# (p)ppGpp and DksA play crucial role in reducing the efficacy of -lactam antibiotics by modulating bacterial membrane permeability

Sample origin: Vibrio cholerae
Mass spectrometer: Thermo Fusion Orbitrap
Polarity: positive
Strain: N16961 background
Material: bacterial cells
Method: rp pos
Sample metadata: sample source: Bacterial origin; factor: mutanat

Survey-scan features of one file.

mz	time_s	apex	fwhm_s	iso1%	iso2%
716.456	700	1.3e4	21	-	-
680.480	700	9.3e3	14	-	-
687.496	700	8.4e3	11	-	-
792.575	700	7.6e3	20	-	-
715.508	700	7.6e3	13	-	-
578.523	702	3.1e4	25	-	-
399.347	702	1.9e4	16	-	-
641.628	702	1.6e4	20	-	-
565.567	702	1.6e4	30	48	-
678.507	702	1.1e4	11	-	-
656.426	702	1.1e4	11	-	-
267.033	702	1.1e4	37	-	-
738.013	702	9.9e3	16	-	-
281.048	702	8.7e3	28	-	-
287.237	703	3.6e4	11	-	-
673.481	703	3.5e4	23	36	-
475.237	703	2.1e4	9	-	-
429.240	703	1.9e4	11	-	-
551.504	703	1.7e4	23	-	-
552.353	703	1.6e4	7	-	-
69.070	703	1.5e4	185	-	-
103.007	703	1.5e4	16	-	-
335.165	703	1.3e4	29	-	-
464.373	703	1.3e4	7	-	-
130.964	703	1.3e4	27	-	-
163.112	703	1.2e4	54	-	-
605.551	703	1.2e4	29	-	-
523.473	703	1.1e4	30	-	-
477.293	703	1.1e4	9	-	-
737.985	703	9.7e3	21	-	-
589.481	703	8.8e3	16	-	-
319.142	703	8.7e3	41	-	-
616.500	703	8.2e3	18	-	-
661.481	703	7.7e3	12	-	-
270.279	705	3.3e4	14	-	-
370.758	705	3.2e4	20	64	-
710.472	705	2.6e4	23	-	-
693.470	705	2.5e4	21	38	-
628.499	705	2.5e4	9	-	-
785.464	705	2.1e4	21	41	-
633.455	705	1.9e4	9	-	-
787.479	705	1.6e4	18	-	-
902.516	705	1.5e4	25	59	-
797.531	705	1.3e4	20	-	-
733.557	705	1.2e4	34	-	-
336.699	705	1.1e4	12	-	-
386.732	705	1.1e4	16	-	-
499.275	705	1.0e4	7	-	-
175.036	705	1.0e4	37	-	-
789.476	705	9.4e3	16	-	-
355.734	705	9.1e3	11	-	-
202.033	705	8.4e3	20	-	-
757.432	707	3.7e4	23	46	-
545.403	707	3.7e4	11	-	-
706.502	707	3.7e4	37	-	-
479.394	707	3.1e4	9	-	-
392.762	707	2.7e4	23	50	-
589.429	707	2.7e4	9	-	-
168.980	707	2.2e4	69	-	-
738.993	707	2.2e4	20	70	-
340.357	707	2.0e4	12	-	-
377.738	707	1.9e4	18	55	-
523.421	707	1.7e4	11	-	-
842.495	707	1.6e4	23	-	-
802.491	707	1.3e4	20	-	-
775.549	707	1.3e4	27	-	-
567.447	707	1.3e4	9	-	-
710.498	707	1.2e4	12	-	-
364.342	707	1.1e4	7	-	-
715.452	709	2.5e4	25	-	-
435.368	709	2.5e4	9	-	-
678.470	709	2.4e4	14	-	-
391.342	709	2.3e4	9	-	-
408.368	709	2.1e4	9	-	-
369.298	709	2.1e4	9	-	-
762.502	709	1.3e4	18	-	-
764.430	709	1.3e4	23	-	-
775.421	709	1.2e4	23	-	-
486.851	709	1.0e4	11	-	-
391.754	709	9.2e3	12	-	-
175.985	709	9.1e3	37	-	-
792.463	709	8.6e3	12	-	-
414.215	709	7.3e3	9	-	-
805.454	711	2.4e4	21	60	-
422.204	711	2.1e4	16	44	-
553.369	711	1.4e4	30	-	-
415.183	711	1.4e4	27	-	-
731.417	711	1.3e4	18	-	-
138.989	711	1.3e4	44	-	-
195.000	711	1.2e4	25	-	-
827.436	711	1.0e4	14	-	-
233.077	711	8.6e3	21	-	-
103.978	712	3.8e4	44	-	-
134.959	712	2.0e4	166	-	-
144.981	712	1.9e4	34	-	-
349.181	712	1.4e4	28	-	-
357.147	712	1.2e4	25	-	-
256.160	712	1.2e4	75	-	-
429.198	712	9.7e3	14	-	-
199.094	714	1.4e4	41	-	-
121.989	714	1.1e4	23	-	-
206.102	714	1.1e4	64	-	-
181.002	714	1.0e4	41	-	-
401.167	714	9.9e3	12	-	-
134.035	716	3.4e4	55	-	-
151.045	716	1.7e4	62	-	-
277.096	716	1.6e4	36	-	-
478.368	716	1.3e4	11	-	-
341.266	716	8.1e3	46	-	-
154.956	716	6.8e3	57	-	-
393.298	718	3.3e4	21	-	-
88.991	718	3.2e4	39	-	-
376.260	718	2.5e4	46	-	-
70.981	718	2.3e4	37	-	-
153.007	718	1.6e4	37	-	-
180.984	718	1.6e4	30	-	-
345.195	718	1.6e4	30	-	-
393.286	718	1.4e4	11	-	-
71.952	718	1.4e4	44	-	-
371.163	718	1.2e4	29	-	-
317.127	718	9.6e3	30	-	-
217.038	718	8.6e3	36	-	-
185.081	718	7.4e3	21	-	-
236.915	718	7.3e3	21	-	-
232.928	718	6.5e3	21	-	-
143.959	718	6.5e3	28	-	-
212.053	718	6.4e3	28	-	-
148.976	719	3.8e4	23	-	-
158.963	719	3.6e4	34	-	-
125.986	719	3.6e4	43	-	-
161.094	719	2.5e4	50	-	-
174.976	719	2.5e4	30	-	-
177.007	719	2.5e4	36	-	-
152.969	719	2.2e4	171	-	-
167.023	719	1.7e4	48	-	-
136.004	719	1.6e4	44	-	-
240.165	719	1.5e4	83	-	-
103.007	719	1.5e4	27	-	-
143.997	719	1.5e4	41	-	-
158.013	719	1.5e4	41	-	-
166.002	719	1.1e4	28	-	-
524.371	719	9.7e3	11	-	-
371.174	719	9.0e3	30	-	-
263.934	719	8.3e3	27	-	-
247.085	719	7.3e3	18	-	-
144.992	719	5.2e3	20	-	-
129.030	721	2.9e4	132	-	-
255.059	721	2.8e4	48	-	-
285.191	721	2.3e4	62	-	-
301.133	721	1.4e4	28	-	-
219.054	721	1.2e4	28	-	-
153.005	721	1.2e4	50	-	-
246.944	721	1.0e4	21	-	-
141.091	721	9.4e3	27	-	-
137.030	721	8.7e3	36	-	-
197.018	721	8.0e3	28	-	-
142.035	721	6.8e3	35	-	-
295.224	721	5.9e3	35	-	-
226.159	721	5.6e3	12	-	-
227.896	721	5.5e3	18	-	-
120.979	723	3.1e4	37	-	-
359.210	723	2.5e4	37	-	-
482.324	723	2.0e4	14	32	-
107.967	723	1.7e4	30	-	-
176.974	723	1.7e4	32	-	-
80.948	723	1.4e4	39	-	-
118.982	723	1.2e4	30	-	-
88.953	723	1.1e4	44	-	-
167.107	723	1.0e4	52	-	-
197.115	723	9.1e3	44	-	-
81.017	723	7.9e3	21	-	-
131.002	723	7.2e3	35	-	-
152.947	723	7.0e3	27	-	-
137.077	723	6.2e3	53	-	-
457.272	723	5.7e3	35	-	-
179.104	723	4.5e3	57	-	-
172.979	725	3.8e4	36	-	-
160.960	725	1.8e4	37	-	-
442.301	725	1.4e4	55	-	-
162.959	725	1.4e4	34	-	-
237.182	725	1.1e4	46	-	-
118.990	725	1.1e4	36	-	-
325.135	725	8.6e3	28	-	-
207.063	725	7.0e3	25	-	-
192.008	725	6.5e3	51	-	-
255.136	725	6.4e3	37	-	-
165.089	725	5.8e3	66	-	-
105.040	727	1.4e4	50	-	-
140.032	727	1.4e4	59	-	-
299.198	727	1.4e4	41	-	-
225.182	727	1.3e4	91	-	-
394.347	727	6.4e3	74	-	-
239.089	727	5.3e3	11	-	-
163.988	727	5.1e3	14	-	-
317.115	727	5.1e3	20	-	-
225.147	727	4.9e3	60	-	-
220.935	727	4.1e3	12	-	-
157.084	728	2.9e4	85	-	-
113.019	728	1.4e4	41	-	-
167.107	728	1.2e4	11	-	-
